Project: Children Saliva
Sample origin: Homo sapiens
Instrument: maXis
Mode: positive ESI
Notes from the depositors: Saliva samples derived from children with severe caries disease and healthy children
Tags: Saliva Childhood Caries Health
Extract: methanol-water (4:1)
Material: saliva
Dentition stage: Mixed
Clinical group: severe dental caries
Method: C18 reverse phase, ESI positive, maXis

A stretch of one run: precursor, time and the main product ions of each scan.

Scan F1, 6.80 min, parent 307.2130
{"mass": [97.9689,121.0127,141.9625,157.0176,163.1441,239.1241,266.2133,269.2240,289.2699,305.2445], "ab": [26,100,24,34,27,39,33,39,30,80]}

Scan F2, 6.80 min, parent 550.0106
{"mass": [115.9590,320.0152,342.9146,383.7097,393.6821,470.9896,527.0197,528.0029,528.5054,538.5161], "ab": [100,46,46,46,51,50,46,86,46,52]}

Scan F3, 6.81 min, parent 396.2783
{"mass": [103.0212,119.0173,175.0415,176.0497,186.0181,193.0545,195.0639,264.2690,361.2369,362.2451], "ab": [26,12,100,14,13,46,12,15,88,25]}

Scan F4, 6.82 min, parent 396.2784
{"mass": [103.0188,167.0649,175.0437,231.0851,253.1416,264.2686,306.8770,320.2434,355.2390,361.2437], "ab": [60,23,100,23,28,35,33,25,30,84]}

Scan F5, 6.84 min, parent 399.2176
{"mass": [184.0748,231.8494,249.1281,268.9767,287.1418,329.1727,354.1704,376.1970,396.7440,399.2173], "ab": [2,2,2,2,4,2,2,2,2,100]}

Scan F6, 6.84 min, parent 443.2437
{"mass": [86.0690,165.0843,228.1078,289.1549,321.0183,323.2316,344.7711,385.2066,386.2159,443.2425], "ab": [5,6,6,5,6,5,5,26,5,100]}

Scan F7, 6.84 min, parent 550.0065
{"mass": [115.9594,173.0763,235.9475,248.9163,250.2074,269.2117,299.2510,506.7619,526.9890,527.5213], "ab": [58,21,18,29,18,20,19,19,100,17]}

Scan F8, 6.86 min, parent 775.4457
{"mass": [399.2173,400.2191,401.2240], "ab": [100,20,11]}

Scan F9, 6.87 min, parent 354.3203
{"mass": [99.0618,102.0407,113.0752,223.1324,272.2527,295.2274,313.2957,331.3024,335.2932,354.3183], "ab": [13,12,13,14,14,14,19,100,16,49]}

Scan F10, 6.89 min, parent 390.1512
{"mass": [177.0971,180.9345,182.9291,198.9459,200.9415,221.9563,283.1523,349.1221,351.1128,367.1350], "ab": [10,100,29,50,10,11,15,62,23,44]}

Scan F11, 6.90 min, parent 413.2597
{"mass": [159.9808,171.0348,241.1243,278.1949,326.1989,333.1765,359.1726,371.1592,386.2512,411.2415], "ab": [58,69,66,100,47,47,50,55,50,50]}

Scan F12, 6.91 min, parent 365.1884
{"mass": [281.1202,283.1343,299.1315,301.1456,302.1490,319.1555,324.1589,342.1714,344.1750,365.1878], "ab": [41,56,29,100,25,93,52,77,25,59]}

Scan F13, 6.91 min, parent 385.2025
{"mass": [267.1649,281.1210,301.1441,303.1813,342.1690,360.1777,361.1806,380.1943,383.2178,385.2005], "ab": [6,3,6,3,4,4,4,3,3,100]}

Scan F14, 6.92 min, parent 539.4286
{"mass": [211.2042,271.1506,281.2073,285.1718,299.1328,303.1692,314.2032,319.1560,495.3748,537.3796], "ab": [22,11,100,17,13,12,10,14,11,66]}

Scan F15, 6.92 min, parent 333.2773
{"mass": [101.0629,123.0122,149.0263,160.9618,167.0423,183.9978,267.1777,275.1463,292.1013,333.2770], "ab": [9,9,22,11,13,9,9,10,7,100]}

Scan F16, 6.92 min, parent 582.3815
{"mass": [283.1322,284.1372,293.1717,293.2056,301.1474,302.2485,319.1571,541.3558,543.3632,561.3686], "ab": [52,71,32,25,47,42,66,100,35,26]}

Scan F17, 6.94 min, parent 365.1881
{"mass": [279.1086,281.1249,283.1337,299.1325,301.1436,319.1555,321.1494,324.1629,342.1717,343.1750], "ab": [21,51,71,32,100,82,20,83,56,46]}

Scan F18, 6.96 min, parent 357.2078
{"mass": [140.9990,159.9719,171.1149,272.8702,312.8231,315.2925,319.0691,338.2938,355.2795,357.2037], "ab": [5,5,6,5,4,5,5,6,12,100]}

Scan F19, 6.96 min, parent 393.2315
{"mass": [102.9869,120.9982,135.0113,177.0878,193.0169,207.0314,208.0365,208.1013,225.0377,345.1982], "ab": [25,30,100,12,26,54,20,16,29,12]}

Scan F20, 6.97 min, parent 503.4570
{"mass": [123.1181,430.3645,431.3713,434.1914,462.1788,465.3703,483.2726,483.3228,501.2648,503.4535], "ab": [5,16,6,5,5,5,5,5,7,100]}

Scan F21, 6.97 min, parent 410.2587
{"mass": [135.0110,141.9559,184.0736,189.0939,206.0386,207.0340,225.0386,259.1373,264.2648,289.1831], "ab": [100,23,76,25,28,38,83,27,56,34]}

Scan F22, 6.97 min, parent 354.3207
{"mass": [169.1357,278.1189,331.2999,332.2237,332.2971,335.3035,336.2293,344.8719,352.3248,354.3186], "ab": [18,17,100,18,22,31,16,20,28,60]}

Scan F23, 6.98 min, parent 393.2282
{"mass": [122.9094,154.9991,155.1066,177.0868,225.0458,264.2690,283.1505,290.1853,307.1942,329.1745], "ab": [54,55,55,60,100,53,58,60,69,93]}

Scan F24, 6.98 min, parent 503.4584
{"mass": [96.9964,97.0680,123.1150,374.7424,383.8225,391.2739,430.3658,455.1725,501.2664,503.4585], "ab": [7,8,13,8,7,7,10,8,7,100]}

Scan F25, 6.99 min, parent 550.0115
{"mass": [170.0872,313.0058,500.2731,508.9702,524.8513,526.9990,527.4987,527.5344,528.0012,538.4933], "ab": [11,11,11,15,14,100,16,12,17,22]}

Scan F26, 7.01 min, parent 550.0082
{"mass": [115.9584,116.9596,181.0261,197.0309,229.9238,267.9911,292.9207,426.3007,487.2090,526.9919], "ab": [35,22,24,34,23,20,19,24,20,100]}

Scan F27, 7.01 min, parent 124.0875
{"mass": [99.9481,114.9750,115.9616,124.0852], "ab": [12,13,10,100]}

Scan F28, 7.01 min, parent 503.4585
{"mass": [115.9534,123.1172,252.8225,339.8709,340.2234,430.3721,435.3156,468.9218,501.2849,503.4576], "ab": [13,22,13,17,16,23,14,14,13,100]}

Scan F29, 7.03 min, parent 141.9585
{"mass": [80.9475,97.9699,113.9575,118.9647,131.9720,141.9614], "ab": [17,100,24,17,15,43]}

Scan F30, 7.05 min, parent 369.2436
{"mass": [87.0538,163.0768,253.2486,285.9989,313.1207,313.1808,327.2204,349.3011,367.2281,369.2391], "ab": [9,8,7,8,12,75,7,7,14,100]}
